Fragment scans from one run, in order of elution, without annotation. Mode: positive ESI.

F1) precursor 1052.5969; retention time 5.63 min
'200.1382','8'
'228.1361','7'
'245.1136','100'
'246.1163','10'
'308.1950','6'
'342.1814','5'
'355.1607','8'
'356.1573','4'
'373.1729','8'
'409.2442','4'
'455.2654','8'
'472.2852','4'
'537.3036','4'
'583.3252','29'
'584.3268','11'
'638.3538','8'
'818.9568','4'
'827.4314','40'
'828.4354','18'
'829.4395','5'
'849.4222','6'
'865.4850','5'
'926.4981','4'
'933.5403','3'
'941.0096','19'
'941.5145','21'
'942.0145','9'
'942.4952','3'
'1032.6071','6'
'1033.6122','4'

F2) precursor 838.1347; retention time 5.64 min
'195.1120','4'
'197.1270','4'
'217.1339','3'
'226.1191','9'
'230.1123','4'
'245.1131','100'
'246.1156','11'
'296.1960','5'
'340.1601','17'
'342.1805','12'
'355.1586','4'
'409.2450','4'
'425.2545','5'
'427.2702','6'
'453.2438','13'
'454.2486','5'
'455.2645','12'
'456.2640','4'
'472.2913','5'
'486.2699','5'
'522.2673','3'
'537.3000','4'
'555.3288','4'
'583.3215','28'
'584.3273','11'
'635.3484','5'
'636.3422','5'
'638.3524','9'
'639.3548','5'
'653.3605','15'
'654.3626','7'
'821.4183','13'
'822.4184','5'
'827.4246','12'
'828.4307','8'
'834.4721','3'

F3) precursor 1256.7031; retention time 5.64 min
'245.1127','80'
'246.1170','10'
'340.1613','9'
'342.1825','8'
'355.1611','7'
'373.1701','13'
'427.2677','3'
'453.2437','11'
'455.2642','13'
'472.2915','5'
'486.2715','5'
'540.2737','5'
'555.3284','5'
'583.3226','57'
'584.3272','20'
'585.3324','4'
'625.3647','4'
'635.3558','10'
'636.3398','9'
'638.3516','7'
'653.3610','45'
'654.3629','15'
'655.3713','3'
'682.3937','7'
'750.4109','3'
'827.4279','100'
'828.4282','46'
'829.4351','15'
'926.4980','7'
'927.4946','5'
'933.5388','5'
'960.5516','6'
'961.5511','3'
'1032.6077','12'
'1033.6138','7'
'1189.6482','3'

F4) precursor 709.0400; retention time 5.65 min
'126.0530','9'
'141.1002','12'
'155.1169','19'
'183.1107','17'
'183.1498','27'
'195.1151','16'
'197.1307','12'
'200.1395','100'
'200.2029','8'
'201.1386','10'
'210.1023','13'
'211.1421','8'
'215.1404','8'
'227.1093','11'
'228.1328','14'
'229.1542','30'
'230.1143','9'
'245.1129','25'
'307.1566','8'
'312.1926','13'
'344.1852','9'
'425.2121','9'
'454.2237','24'
'455.2624','9'
'482.2215','18'
'523.2801','9'
'597.2898','14'
'598.2758','11'
'600.6471','10'
'600.9847','12'
'633.0007','65'
'633.3292','44'
'633.6653','27'
'634.0083','12'
'634.3383','12'
'638.3480','9'

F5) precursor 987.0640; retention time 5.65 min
'209.0929','3'
'215.1361','4'
'245.1130','100'
'246.1161','12'
'342.1798','9'
'344.1816','4'
'355.1620','5'
'373.1676','7'
'455.2611','7'
'472.2908','4'
'486.2664','3'
'583.3235','29'
'584.3300','14'
'638.3574','3'
'751.4335','4'
'827.4267','24'
'828.4306','11'
'829.4322','3'

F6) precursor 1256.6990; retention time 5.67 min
'226.1191','4'
'245.1131','75'
'246.1160','7'
'340.1625','10'
'342.1801','9'
'355.1619','11'
'356.1505','7'
'373.1713','7'
'425.2482','5'
'453.2440','14'
'455.2634','11'
'472.2909','4'
'473.2921','3'
'486.2680','4'
'522.2728','4'
'540.2761','4'
'555.3290','4'
'583.3235','45'
'584.3263','19'
'585.3270','4'
'635.3498','10'
'636.3383','6'
'638.3516','5'
'653.3605','37'
'654.3633','15'
'682.3937','6'
'827.4273','100'
'828.4327','44'
'829.4354','11'
'926.5014','10'
'927.5049','4'
'933.5413','3'
'960.5474','4'
'1032.6129','9'
'1033.6094','6'
'1221.6895','4'

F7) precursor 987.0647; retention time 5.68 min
'209.0937','3'
'229.1553','4'
'245.1128','100'
'246.1159','14'
'247.1208','4'
'314.1857','4'
'342.1804','8'
'355.1589','7'
'356.1442','4'
'373.1763','4'
'427.2731','4'
'455.2638','10'
'472.2899','7'
'486.2709','5'
'555.3231','5'
'583.3242','37'
'584.3248','9'
'638.3546','5'
'751.4353','7'
'827.4294','24'
'828.4297','16'
'984.4873','4'
'985.4777','3'

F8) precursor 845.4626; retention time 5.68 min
'120.0805','4'
'173.1290','10'
'197.1280','7'
'226.1202','10'
'229.1546','7'
'230.1127','6'
'245.1133','100'
'246.1143','13'
'296.1959','9'
'308.1965','6'
'340.1615','15'
'342.1781','9'
'344.1795','6'
'355.1601','5'
'425.2527','6'
'453.2432','13'
'455.2619','10'
'472.2906','5'
'486.2743','4'
'522.2703','4'
'537.3005','4'
'540.2766','4'
'555.3257','4'
'583.3234','26'
'584.3251','7'
'625.3699','4'
'635.3474','10'
'636.3380','6'
'638.3464','10'
'639.3608','4'
'653.3638','17'
'654.3652','6'
'749.4189','5'
'827.4265','9'
'828.4283','5'
'843.4018','93'

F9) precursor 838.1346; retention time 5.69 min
'169.1325','4'
'173.1290','5'
'195.1123','4'
'197.1281','7'
'226.1195','10'
'245.1132','100'
'246.1169','14'
'296.1971','7'
'340.1605','17'
'342.1805','15'
'355.1612','5'
'391.2344','4'
'425.2534','6'
'427.2737','7'
'453.2442','16'
'454.2473','5'
'455.2651','13'
'472.2920','7'
'486.2694','5'
'537.3018','4'
'555.3235','4'
'583.3231','37'
'584.3250','15'
'620.3364','4'
'635.3513','5'
'636.3419','6'
'638.3503','12'
'639.3554','4'
'653.3619','19'
'654.3660','7'
'682.3936','4'
'821.4191','16'
'822.4216','8'
'827.4296','17'
'828.4337','7'
'834.4763','5'

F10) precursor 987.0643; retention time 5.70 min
'230.1131','5'
'244.1316','4'
'245.1131','100'
'246.1147','7'
'342.1807','11'
'343.1876','3'
'355.1660','5'
'356.1511','6'
'373.1741','6'
'427.2750','4'
'455.2618','11'
'472.2975','3'
'555.3222','4'
'573.3547','4'
'583.3248','36'
'584.3239','12'
'585.3326','3'
'638.3463','5'
'751.4453','4'
'800.9731','3'
'827.4284','28'
'828.4389','8'
'829.4484','3'
'926.4932','4'
'984.4776','4'

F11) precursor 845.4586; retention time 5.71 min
'169.1352','8'
'173.1284','6'
'183.1482','5'
'197.1272','11'
'199.1064','6'
'211.1451','5'
'226.1171','14'
'227.1012','7'
'229.1561','16'
'245.1136','91'
'246.1164','12'
'296.1966','6'
'340.1615','20'
'342.1819','15'
'344.1782','6'
'409.2327','6'
'425.2563','6'
'427.2682','5'
'453.2426','17'
'454.2534','6'
'455.2687','15'
'472.2961','6'
'537.2952','6'
'545.7970','8'
'583.3265','31'
'584.3307','15'
'635.3495','12'
'636.3366','8'
'638.3497','11'
'653.3586','16'
'654.3664','8'
'749.4250','8'
'749.9180','5'
'827.4281','15'
'828.4414','5'
'843.4011','100'

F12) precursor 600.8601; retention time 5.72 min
'110.0722','6'
'127.0844','22'
'129.0988','5'
'136.0735','13'
'155.0809','18'
'156.0853','6'
'157.1000','5'
'172.1107','5'
'183.1494','7'
'201.1479','5'
'211.1404','12'
'217.1329','14'
'223.1565','16'
'229.1182','6'
'229.1545','100'
'230.1173','9'
'230.1575','10'
'244.1464','5'
'245.1298','8'
'251.1497','15'
'269.1682','4'
'279.1410','8'
'284.1317','6'
'302.1499','13'
'348.2023','21'
'349.2041','8'
'371.2077','6'
'374.2310','6'
'391.2035','4'
'392.2140','10'
'399.1994','6'
'427.2687','6'
'461.2895','8'
'462.2868','9'
'548.2419','5'
'598.3401','4'

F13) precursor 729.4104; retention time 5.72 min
'126.0527','16'
'155.0843','14'
'155.1188','12'
'167.1216','16'
'183.1476','25'
'195.1171','22'
'197.1261','27'
'199.1097','20'
'200.1382','100'
'213.0891','11'
'217.1320','17'
'227.1014','22'
'228.1370','31'
'229.1159','18'
'229.1562','46'
'230.1173','13'
'245.1168','29'
'292.1672','20'
'308.2014','29'
'342.1822','37'
'344.1802','63'
'345.1846','24'
'368.1992','15'
'409.2450','19'
'409.2822','14'
'427.2633','16'
'428.2668','12'
'441.2607','15'
'455.2597','24'
'472.2924','26'
'537.2983','13'
'555.3264','18'
'583.3235','80'
'584.3259','24'
'620.3345','21'
'638.3455','25'

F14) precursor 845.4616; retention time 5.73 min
'120.0774','12'
'126.0532','7'
'169.1324','7'
'173.1258','9'
'183.1512','9'
'197.1283','15'
'213.0862','8'
'215.1388','15'
'217.1331','10'
'229.1553','29'
'245.1135','100'
'246.1141','9'
'259.1424','10'
'296.1997','7'
'340.1601','13'
'344.1831','27'
'409.2439','6'
'436.2372','6'
'453.2444','20'
'455.2641','8'
'456.2654','8'
'472.2889','11'
'503.2607','8'
'522.2641','7'
'555.3298','8'
'583.3185','32'
'584.3245','10'
'588.3017','11'
'622.3350','7'
'638.3545','9'
'653.3546','21'
'654.3701','10'
'749.4281','10'
'827.4334','13'
'828.4378','9'
'843.4024','92'

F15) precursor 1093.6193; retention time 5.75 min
'199.1062','7'
'227.1024','28'
'229.1170','6'
'247.1272','5'
'308.1940','3'
'342.1832','6'
'344.1813','100'
'345.1852','17'
'454.2285','5'
'455.2639','7'
'472.2399','8'
'583.3238','25'
'584.3242','8'
'585.3252','4'
'638.3544','6'
'682.3925','3'
'865.4771','7'
'866.4875','3'
'926.4982','46'
'927.4995','23'
'928.5030','8'
'1025.5647','5'
'1032.6105','8'
'1033.6134','4'

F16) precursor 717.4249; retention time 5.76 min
'120.0782','6'
'169.1339','9'
'183.1498','11'
'197.1294','14'
'198.1374','7'
'199.1079','27'
'211.1454','29'
'215.1468','6'
'217.1348','14'
'227.1030','63'
'229.1183','18'
'229.1530','27'
'244.1253','8'
'245.1174','13'
'247.1259','9'
'296.1987','8'
'310.2128','34'
'337.2272','6'
'338.1303','7'
'342.1778','23'
'344.1810','100'
'345.1843','26'
'346.1845','7'
'351.7311','7'
'365.2195','10'
'381.2867','9'
'397.2194','8'
'409.2866','21'
'410.2772','12'
'427.2743','8'
'455.2643','16'
'508.3470','27'
'509.3519','8'
'555.3265','10'
'583.3210','41'
'584.3209','17'

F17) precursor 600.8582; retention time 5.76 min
'110.0699','10'
'127.0853','7'
'136.0755','24'
'155.0824','26'
'173.1267','6'
'183.1448','7'
'185.1677','12'
'186.1219','9'
'211.1414','10'
'217.1335','34'
'228.1674','6'
'229.1546','100'
'230.1115','6'
'230.1632','14'
'235.1416','6'
'245.1302','17'
'251.1479','10'
'252.1340','9'
'261.1276','8'
'270.1399','6'
'284.1360','12'
'286.1765','14'
'287.1835','10'
'294.1560','7'
'302.1487','17'
'312.1521','13'
'348.2083','11'
'365.2211','6'
'383.2294','44'
'384.2343','15'
'399.2028','13'
'411.2242','11'
'455.2740','6'
'495.2806','6'
'554.2487','7'
'558.3374','8'

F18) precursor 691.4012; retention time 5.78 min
'120.0795','18'
'167.1180','11'
'169.1320','12'
'183.1490','24'
'195.1120','17'
'197.1266','12'
'199.1070','35'
'211.1439','31'
'212.1441','11'
'217.1351','22'
'227.1013','55'
'228.1070','10'
'229.1189','18'
'229.1557','12'
'245.1282','28'
'308.1974','16'
'326.1676','14'
'342.1818','36'
'344.1801','78'
'345.1830','13'
'409.2398','12'
'425.2449','9'
'427.2729','25'
'454.2260','9'
'455.2642','47'
'456.2667','13'
'472.2888','18'
'486.2692','20'
'523.8090','9'
'537.3004','18'
'541.2997','10'
'555.3320','12'
'583.3223','100'
'584.3246','29'
'638.3453','13'
'650.3846','12'

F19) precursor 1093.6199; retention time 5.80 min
'199.1078','6'
'227.1031','23'
'229.1187','7'
'247.1286','6'
'308.1961','4'
'326.1707','3'
'342.1812','6'
'344.1812','100'
'345.1842','20'
'346.1864','3'
'454.2300','6'
'455.2661','7'
'472.2398','8'
'472.2920','3'
'583.3237','25'
'584.3259','9'
'585.3256','4'
'638.3528','6'
'865.4799','6'
'926.4980','47'
'927.5017','25'
'928.5071','7'
'933.5404','3'
'1025.5709','4'
'1032.6121','8'
'1033.6155','4'

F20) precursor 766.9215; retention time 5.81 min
'120.0802','8'
'169.1331','45'
'197.1285','11'
'199.1074','17'
'227.1021','35'
'229.1192','13'
'245.1265','10'
'247.1302','6'
'268.2019','11'
'292.1306','13'
'296.1940','10'
'310.1389','42'
'326.1710','7'
'342.1823','24'
'344.1817','81'
'345.1844','15'
'358.2105','7'
'381.2143','59'
'382.2177','12'
'409.2075','100'
'410.2089','23'
'427.2682','13'
'454.2295','8'
'455.2649','26'
'456.2715','9'
'472.2935','12'
'480.2827','25'
'486.2717','10'
'508.2761','74'
'509.2780','25'
'555.3313','11'
'583.3239','74'
'584.3266','24'
'607.3442','22'
'608.3437','8'
'682.3935','12'

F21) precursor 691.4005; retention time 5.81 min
'120.0801','13'
'169.1346','15'
'183.1492','15'
'195.1125','16'
'197.1280','15'
'199.1075','38'
'211.1433','22'
'217.1337','19'
'227.1020','55'
'228.1061','10'
'229.1169','23'
'229.1550','9'
'245.1257','36'
'308.2005','15'
'314.1866','8'
'326.1704','10'
'342.1814','47'
'343.1815','14'
'344.1825','60'
'345.1860','11'
'358.2137','12'
'367.2117','12'
'391.2337','10'
'415.7440','8'
'427.2733','17'
'428.2766','12'
'455.2654','46'
'456.2661','9'
'472.2876','14'
'486.2709','16'
'523.8138','9'
'556.3277','9'
'583.3261','100'
'584.3271','28'
'585.3361','9'
'638.3499','17'

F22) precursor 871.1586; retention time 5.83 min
'120.0795','5'
'197.1284','8'
'199.1064','14'
'226.1176','11'
'227.1021','38'
'228.1066','5'
'229.1179','11'
'245.1259','7'
'247.1279','8'
'296.1972','10'
'340.1608','22'
'342.1808','16'
'344.1812','100'
'345.1847','19'
'395.2633','5'
'425.2509','8'
'427.2718','6'
'453.2450','23'
'454.2423','9'
'455.2643','19'
'456.2686','5'
'472.2895','9'
'486.2679','6'
'537.3013','7'
'540.2772','7'
'555.3279','6'
'583.3234','46'
'584.3249','17'
'620.3392','6'
'635.3491','9'
'636.3381','8'
'638.3498','14'
'639.3506','5'
'653.3613','28'
'654.3655','12'
'834.4742','5'

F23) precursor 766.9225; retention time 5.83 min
'120.0796','14'
'169.1331','50'
'195.1130','11'
'197.1301','19'
'199.1074','27'
'217.1362','12'
'227.1031','55'
'228.1055','12'
'229.1187','18'
'229.1553','11'
'245.1260','22'
'268.2005','18'
'292.1309','19'
'296.1978','20'
'310.1414','51'
'342.1806','30'
'344.1830','100'
'345.1859','25'
'381.2124','51'
'382.2164','15'
'409.2088','93'
'410.2079','22'
'427.2733','17'
'454.2303','15'
'455.2613','33'
'456.2658','17'
'472.2955','16'
'480.2816','28'
'481.2871','11'
'486.2690','12'
'508.2775','93'
'509.2810','24'
'555.3291','18'
'583.3228','97'
'584.3258','43'
'607.3516','21'

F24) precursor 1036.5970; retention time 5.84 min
'199.1069','9'
'227.1035','21'
'229.1184','7'
'247.1305','4'
'326.1708','3'
'342.1815','6'
'344.1815','100'
'345.1844','18'
'346.1883','4'
'454.2301','6'
'455.2662','10'
'472.2406','9'
'472.2910','4'
'583.3232','23'
'584.3240','13'
'638.3539','4'
'751.4384','6'
'926.5009','27'
'927.4998','15'
'928.5150','4'

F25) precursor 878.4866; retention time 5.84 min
'120.0791','6'
'169.1318','6'
'173.1283','6'
'197.1273','11'
'199.1073','21'
'226.1178','12'
'227.1025','30'
'228.1029','7'
'229.1167','10'
'229.1561','9'
'230.1144','9'
'245.1154','31'
'247.1287','8'
'296.1973','13'
'314.1859','6'
'340.1617','21'
'342.1808','15'
'344.1806','100'
'345.1857','20'
'408.2258','6'
'425.2504','9'
'427.2666','7'
'453.2471','23'
'454.2352','8'
'455.2635','15'
'472.2912','8'
'473.2880','6'
'537.3026','8'
'555.3275','7'
'583.3241','45'
'584.3253','20'
'635.3456','8'
'636.3310','6'
'638.3500','19'
'653.3621','29'
'654.3624','13'

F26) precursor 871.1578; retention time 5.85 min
'120.0793','5'
'169.1330','7'
'197.1275','14'
'199.1070','20'
'217.1332','7'
'226.1180','11'
'227.1024','40'
'229.1174','12'
'230.1140','6'
'245.1263','9'
'247.1283','7'
'296.1972','9'
'340.1596','22'
'342.1802','18'
'344.1808','100'
'345.1849','20'
'395.2632','5'
'409.2442','5'
'425.2504','8'
'427.2689','9'
'453.2459','22'
'454.2382','8'
'455.2655','16'
'472.2926','12'
'486.2708','5'
'537.3042','7'
'555.3268','8'
'583.3230','59'
'584.3276','17'
'620.3455','6'
'635.3514','10'
'636.3399','8'
'638.3501','17'
'639.3563','6'
'653.3607','29'
'654.3609','10'

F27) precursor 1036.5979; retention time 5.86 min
'199.1072','8'
'227.1028','25'
'228.1038','4'
'229.1179','4'
'247.1275','4'
'326.1725','4'
'342.1822','8'
'344.1815','100'
'345.1847','21'
'454.2301','5'
'455.2641','8'
'472.2397','5'
'472.2871','5'
'583.3226','24'
'584.3246','8'
'751.4318','5'
'752.4322','3'
'926.4971','27'
'927.5037','14'
'928.5104','5'

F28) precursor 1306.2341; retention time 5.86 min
'199.1061','5'
'226.1152','4'
'227.1025','26'
'229.1177','7'
'247.1263','6'
'326.1704','4'
'340.1617','7'
'342.1826','8'
'344.1807','100'
'345.1860','15'
'453.2454','9'
'454.2263','7'
'455.2615','10'
'472.2394','14'
'540.2749','4'
'555.3220','4'
'583.3237','32'
'584.3259','9'
'585.3272','6'
'635.3533','8'
'636.3491','6'
'638.3558','8'
'653.3610','22'
'654.3635','16'
'655.3691','5'
'682.3909','8'
'827.4343','4'
'926.4976','74'
'927.5037','42'
'928.5057','12'
'933.5413','4'
'960.5540','4'
'1025.5815','6'
'1032.6146','10'
'1033.6178','8'
'1061.6044','4'

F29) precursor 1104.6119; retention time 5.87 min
'199.1088','5'
'200.1394','5'
'227.1013','16'
'228.1350','5'
'229.1165','7'
'230.1139','7'
'245.1138','7'
'247.1318','5'
'308.1966','10'
'337.2219','5'
'342.1772','7'
'344.1804','100'
'345.1831','23'
'346.1881','6'
'358.1906','5'
'409.2414','5'
'455.2643','10'
'472.2414','11'
'583.3182','29'
'584.3232','11'
'638.3520','8'
'866.4617','5'
'926.4971','39'
'927.4994','23'
'928.4973','8'
'990.5417','21'
'991.0488','23'
'991.5421','18'
'992.0438','9'
'1033.6210','5'
'1083.5522','15'
'1084.5538','15'
'1085.5553','10'
'1101.5902','10'
'1102.6040','13'
'1104.6105','16'

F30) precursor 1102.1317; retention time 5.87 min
'199.1095','13'
'227.1023','23'
'229.1190','13'
'230.1168','6'
'245.1173','18'
'247.1290','7'
'337.2236','15'
'338.2310','6'
'342.1846','7'
'344.1831','100'
'345.1846','17'
'358.1965','16'
'365.2176','25'
'455.2635','13'
'472.2386','14'
'583.3237','46'
'584.3282','15'
'585.3337','8'
'594.3251','30'
'595.3262','9'
'609.3449','7'
'638.3576','9'
'839.4321','7'
'926.4981','39'
'927.5030','27'
'928.5075','10'
'990.5466','17'
'991.0383','17'
'991.5545','9'
'992.0508','7'
'1032.6061','11'
'1033.6168','9'
'1083.5521','92'
'1084.5553','67'
'1085.5557','22'
'1086.5570','8'

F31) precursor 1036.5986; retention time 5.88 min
'199.1064','8'
'211.1458','5'
'227.1008','24'
'229.1168','6'
'229.1517','6'
'245.1133','6'
'314.1847','3'
'326.1742','4'
'342.1827','7'
'344.1816','100'
'345.1838','20'
'346.1886','3'
'454.2247','4'
'455.2617','7'
'472.2417','7'
'472.2946','4'
'555.3341','4'
'583.3243','24'
'584.3282','10'
'585.3245','4'
'638.3447','4'
'751.4382','6'
'926.4966','27'
'927.5013','16'
'928.4985','5'
'1025.5765','3'
'1032.6176','4'

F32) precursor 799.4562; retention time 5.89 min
'120.0810','18'
'183.1501','31'
'199.1074','41'
'211.1431','72'
'217.1318','18'
'227.1040','50'
'229.1173','25'
'229.1562','28'
'230.1566','15'
'235.1444','25'
'244.1250','25'
'245.1254','33'
'263.1387','38'
'308.1941','13'
'310.2110','52'
'326.1718','14'
'342.1812','20'
'344.1822','100'
'345.1834','15'
'360.1906','98'
'361.1927','20'
'383.2305','15'
'409.2824','36'
'427.2734','13'
'455.2635','49'
'456.2694','14'
'472.2945','15'
'473.2735','17'
'537.2921','13'
'555.3297','17'
'572.3444','23'
'583.3250','68'
'584.3272','29'
'620.3340','15'
'638.3446','18'
'671.4083','27'

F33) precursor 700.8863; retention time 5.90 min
'86.0976','12'
'116.0719','9'
'120.0735','12'
'136.0716','10'
'155.0803','47'
'183.1496','40'
'199.1399','10'
'211.1450','29'
'215.1376','12'
'217.1331','36'
'226.1219','10'
'227.1026','13'
'229.1167','11'
'229.1537','100'
'230.1563','10'
'235.1456','12'
'244.1315','11'
'245.1284','37'
'284.1095','9'
'286.1745','25'
'337.2238','14'
'342.1819','25'
'344.1803','20'
'360.1941','19'
'365.2202','11'
'383.2287','52'
'384.2204','11'
'385.2444','10'
'426.2142','13'
'426.7202','14'
'427.2737','10'
'455.2452','11'
'455.2708','11'
'473.2769','10'
'576.3080','9'
'584.3313','14'

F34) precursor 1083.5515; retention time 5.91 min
'217.1305','3'
'227.1011','4'
'229.1574','7'
'230.1138','4'
'245.1253','6'
'337.2223','19'
'344.1815','11'
'345.1871','5'
'365.2183','12'
'366.2209','4'
'447.2247','4'
'455.2615','4'
'472.2397','3'
'473.2742','4'
'475.2172','8'
'577.3010','10'
'581.3386','4'
'583.3257','8'
'609.3423','9'
'610.3424','6'
'638.3666','3'
'676.3619','4'
'719.3425','13'
'720.3398','3'
'772.4023','5'
'821.4113','3'
'827.4221','4'
'839.4414','6'
'840.4402','4'
'926.4975','8'
'927.5207','4'
'1055.5599','9'
'1056.5542','8'
'1065.5332','4'
'1081.6322','5'
'1083.5533','100'

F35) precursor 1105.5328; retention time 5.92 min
'199.1062','6'
'227.1028','15'
'229.1174','4'
'229.1588','3'
'230.1130','3'
'244.1254','3'
'245.1169','7'
'308.2003','4'
'342.1808','4'
'344.1821','55'
'345.1836','9'
'355.1631','2'
'360.1917','2'
'365.2209','3'
'409.2490','2'
'427.2718','3'
'455.2049','2'
'455.2678','5'
'472.2400','4'
'472.2944','2'
'555.3349','2'
'583.3230','14'
'584.3294','7'
'594.3412','2'
'638.3493','3'
'926.4984','12'
'927.5042','7'
'928.5038','3'
'929.5113','2'
'990.5585','2'
'1032.6053','4'
'1033.6017','2'
'1084.5563','12'
'1085.5479','8'
'1086.5677','4'
'1105.5341','100'

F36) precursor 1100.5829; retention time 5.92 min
'211.1400','4'
'227.1047','12'
'229.1568','4'
'244.1218','3'
'245.1120','12'
'337.2231','12'
'344.1828','39'
'345.1782','3'
'360.1883','5'
'365.2136','11'
'366.2240','4'
'454.2267','3'
'455.2668','4'
'577.2994','7'
'583.3210','11'
'584.3254','5'
'609.3417','13'
'610.3433','3'
'638.3482','3'
'676.3709','3'
'719.3376','8'
'827.4150','4'
'839.4285','5'
'926.4983','12'
'927.5000','7'
'1055.5435','4'
'1056.5676','4'
'1083.5533','100'
'1084.5543','67'
'1085.5577','17'
'1086.5874','6'

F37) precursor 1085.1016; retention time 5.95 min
'227.1026','18'
'229.1555','6'
'245.1293','7'
'312.1532','7'
'337.2251','19'
'342.1809','9'
'344.1793','90'
'345.1864','11'
'365.2184','25'
'409.2477','7'
'455.2645','10'
'472.2417','12'
'475.2201','7'
'537.3053','8'
'577.2961','6'
'583.3221','46'
'584.3234','11'
'609.3387','17'
'610.3550','8'
'638.3546','24'
'639.3443','8'
'676.3671','10'
'719.3428','17'
'720.3541','6'
'839.4291','13'
'840.4352','7'
'848.4510','12'
'926.4976','30'
'927.4985','20'
'928.5021','7'
'933.5426','6'
'1032.6150','19'
'1033.6089','12'
'1055.5525','12'
'1056.5493','8'
'1083.5470','100'

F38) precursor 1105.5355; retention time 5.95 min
'211.1463','1'
'217.1322','1'
'227.1008','1'
'229.1171','1'
'229.1592','1'
'245.1172','1'
'247.1271','1'
'337.2227','1'
'344.1823','7'
'345.1845','1'
'383.2276','2'
'455.2668','1'
'472.2348','1'
'537.3097','2'
'561.7534','1'
'583.3262','3'
'584.3298','1'
'609.3375','1'
'610.3507','1'
'638.3583','3'
'639.3458','1'
'926.5151','1'
'927.5021','2'
'948.4714','1'
'991.0405','2'
'991.5449','1'
'992.0552','1'
'1032.6173','1'
'1056.5625','1'
'1083.5510','1'
'1084.5535','7'
'1085.5516','6'
'1086.5623','3'
'1087.5537','1'
'1103.5701','3'
'1105.5354','100'

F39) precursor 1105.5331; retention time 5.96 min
'183.1460','1'
'201.1183','1'
'215.1398','2'
'227.1048','2'
'229.1582','3'
'245.1137','2'
'308.1963','1'
'337.2243','1'
'342.1799','1'
'344.1826','4'
'345.1837','3'
'365.2153','2'
'367.1674','1'
'384.2436','1'
'409.2420','2'
'455.2565','1'
'519.2961','1'
'537.2994','1'
'583.3217','2'
'609.3485','1'
'610.3278','1'
'628.3491','1'
'638.3555','2'
'639.3500','1'
'840.4438','1'
'926.4889','1'
'927.4966','1'
'927.5453','1'
'949.4772','1'
'990.5464','1'
'1084.5569','6'
'1085.5570','7'
'1086.5492','2'
'1102.5226','1'
'1103.5931','2'
'1105.5325','100'

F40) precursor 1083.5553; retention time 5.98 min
'217.1317','4'
'227.0964','10'
'229.1537','9'
'230.1127','6'
'245.1160','7'
'308.2056','5'
'312.1606','4'
'326.2034','6'
'337.1747','6'
'337.2202','12'
'344.1804','26'
'345.1870','7'
'365.2188','14'
'383.2292','9'
'399.1933','5'
'409.2218','5'
'447.2194','7'
'472.2303','5'
'512.2780','7'
'531.2970','6'
'559.2871','4'
'577.2991','6'
'583.3244','15'
'609.3391','7'
'620.3312','5'
'638.3515','8'
'719.3322','6'
'744.3932','6'
'839.4351','5'
'926.5027','16'
'927.4911','8'
'1032.6211','9'
'1055.5485','10'
'1056.5707','5'
'1080.5419','4'
'1083.5547','100'

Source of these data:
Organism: Staphylococcus aureus
MS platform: impact
Strain: LAC
Time: 0.5 h
Medium: CA-MHB
Method: positive polarity, MS2
Project: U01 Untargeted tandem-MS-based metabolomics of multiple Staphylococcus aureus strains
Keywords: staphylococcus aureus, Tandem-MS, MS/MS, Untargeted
